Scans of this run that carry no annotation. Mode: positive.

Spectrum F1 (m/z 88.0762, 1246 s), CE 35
mz <- c(88.076, 70.969, 70.066, 59.014)
y <- c(1.00, 0.02, 0.22, 0.01)

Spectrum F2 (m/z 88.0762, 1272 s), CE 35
mz <- c(88.076, 70.066)
y <- c(1.00, 0.22)

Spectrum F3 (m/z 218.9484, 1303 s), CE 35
mz <- c(218.950, 203.144, 170.083)
y <- c(1.00, 0.61, 0.18)

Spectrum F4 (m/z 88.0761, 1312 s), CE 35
mz <- c(88.076, 70.066, 62.042)
y <- c(1.00, 0.22, 0.01)

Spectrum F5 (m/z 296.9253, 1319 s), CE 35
mz <- c(296.927, 278.916, 260.904, 91.223, 91.217, 90.224, 72.780, 72.263, 68.335, 66.613, 59.489, 51.125)
y <- c(0.26, 1.00, 0.17, 0.12, 0.13, 0.14, 0.12, 0.12, 0.14, 0.10, 0.11, 0.10)

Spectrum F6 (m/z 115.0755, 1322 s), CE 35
mz <- c(92.949, 88.077, 74.939, 70.066)
y <- c(0.68, 0.44, 0.34, 1.00)

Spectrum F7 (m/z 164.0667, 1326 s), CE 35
mz <- c(131.839, 118.036, 100.025, 77.241, 75.727, 71.321, 66.147, 65.548, 60.156, 55.369)
y <- c(0.19, 0.76, 1.00, 0.13, 0.17, 0.16, 0.14, 0.16, 0.17, 0.15)

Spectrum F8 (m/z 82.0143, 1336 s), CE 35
mz <- c(79.791, 77.009, 73.406, 69.282, 59.522, 58.999, 58.835, 52.706)
y <- c(0.39, 1.00, 0.43, 0.40, 0.38, 0.84, 0.37, 0.34)

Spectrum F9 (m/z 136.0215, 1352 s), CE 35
mz <- c(136.022, 91.055, 75.984)
y <- c(1.00, 0.04, 0.03)

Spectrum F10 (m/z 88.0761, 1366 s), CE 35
mz <- c(88.076, 70.066)
y <- c(1.00, 0.25)

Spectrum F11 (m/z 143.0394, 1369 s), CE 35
mz <- c(130.911, 120.024, 102.014, 100.025, 97.102, 97.008, 83.086, 78.998)
y <- c(0.04, 1.00, 0.08, 0.12, 0.05, 0.14, 0.04, 0.05)

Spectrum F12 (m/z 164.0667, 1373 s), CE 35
mz <- c(118.036, 100.025, 93.019, 82.015)
y <- c(0.86, 1.00, 0.21, 0.31)

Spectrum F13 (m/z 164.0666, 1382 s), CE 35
mz <- c(124.088, 116.973, 115.965, 107.049)
y <- c(0.05, 0.05, 0.08, 1.00)

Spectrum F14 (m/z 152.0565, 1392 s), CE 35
mz <- c(145.533, 135.814, 126.091, 84.053, 63.951, 54.688)
y <- c(0.39, 0.40, 1.00, 0.39, 0.38, 0.35)

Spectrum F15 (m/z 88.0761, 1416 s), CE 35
mz <- c(88.076, 70.066)
y <- c(1.00, 0.25)

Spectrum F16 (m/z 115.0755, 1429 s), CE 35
mz <- c(104.778, 92.949, 91.220, 88.076, 71.393, 70.066, 56.649)
y <- c(0.53, 0.54, 1.00, 0.73, 0.48, 0.79, 0.46)

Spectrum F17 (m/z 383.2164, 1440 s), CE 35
mz <- c(313.176, 193.134, 165.139, 145.086)
y <- c(0.08, 1.00, 0.07, 0.05)

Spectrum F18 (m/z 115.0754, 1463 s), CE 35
mz <- c(110.123, 88.076, 71.630, 70.066, 51.201)
y <- c(0.54, 0.67, 0.49, 1.00, 0.47)

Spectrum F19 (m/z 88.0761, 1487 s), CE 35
mz <- c(88.076, 75.086, 70.066)
y <- c(1.00, 0.02, 0.22)

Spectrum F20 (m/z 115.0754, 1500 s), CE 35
mz <- c(88.076, 85.866, 79.065, 70.066)
y <- c(1.00, 0.61, 0.51, 0.85)

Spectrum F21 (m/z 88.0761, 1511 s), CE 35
mz <- c(88.076, 70.066)
y <- c(1.00, 0.24)

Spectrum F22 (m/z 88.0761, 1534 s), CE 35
mz <- c(88.076, 70.066, 58.066)
y <- c(1.00, 0.24, 0.02)

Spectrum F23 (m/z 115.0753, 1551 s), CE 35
mz <- c(88.077, 75.524, 70.066, 57.193, 52.350, 51.905)
y <- c(1.00, 0.61, 0.95, 0.65, 0.58, 0.58)

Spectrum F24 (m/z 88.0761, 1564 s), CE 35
mz <- c(88.076, 73.007, 70.066)
y <- c(1.00, 0.02, 0.24)

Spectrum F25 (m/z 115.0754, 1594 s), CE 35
mz <- c(94.881, 92.949, 88.076, 81.111, 70.066)
y <- c(0.40, 0.34, 0.59, 0.38, 1.00)

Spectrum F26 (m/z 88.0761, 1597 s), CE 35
mz <- c(88.076, 70.066, 56.015, 55.984)
y <- c(1.00, 0.26, 0.02, 0.02)

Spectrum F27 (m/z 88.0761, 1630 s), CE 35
mz <- c(88.076, 70.066)
y <- c(1.00, 0.23)

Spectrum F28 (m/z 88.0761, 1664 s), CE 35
mz <- c(88.076, 70.066)
y <- c(1.00, 0.23)

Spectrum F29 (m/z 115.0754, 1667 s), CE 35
mz <- c(92.949, 88.077, 74.928, 70.066, 66.963)
y <- c(0.60, 0.63, 0.50, 1.00, 0.36)

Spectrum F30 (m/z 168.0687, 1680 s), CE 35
mz <- c(168.069, 123.011, 78.079, 69.948, 62.902)
y <- c(1.00, 0.12, 0.02, 0.02, 0.02)

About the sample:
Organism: Homo sapiens
Acquired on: Thermo Q Exactive Orbitrap
Sample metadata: time: day 3; treatment: IL-2 and IL-15 stimulation; material: primary NK cells from blood
Study: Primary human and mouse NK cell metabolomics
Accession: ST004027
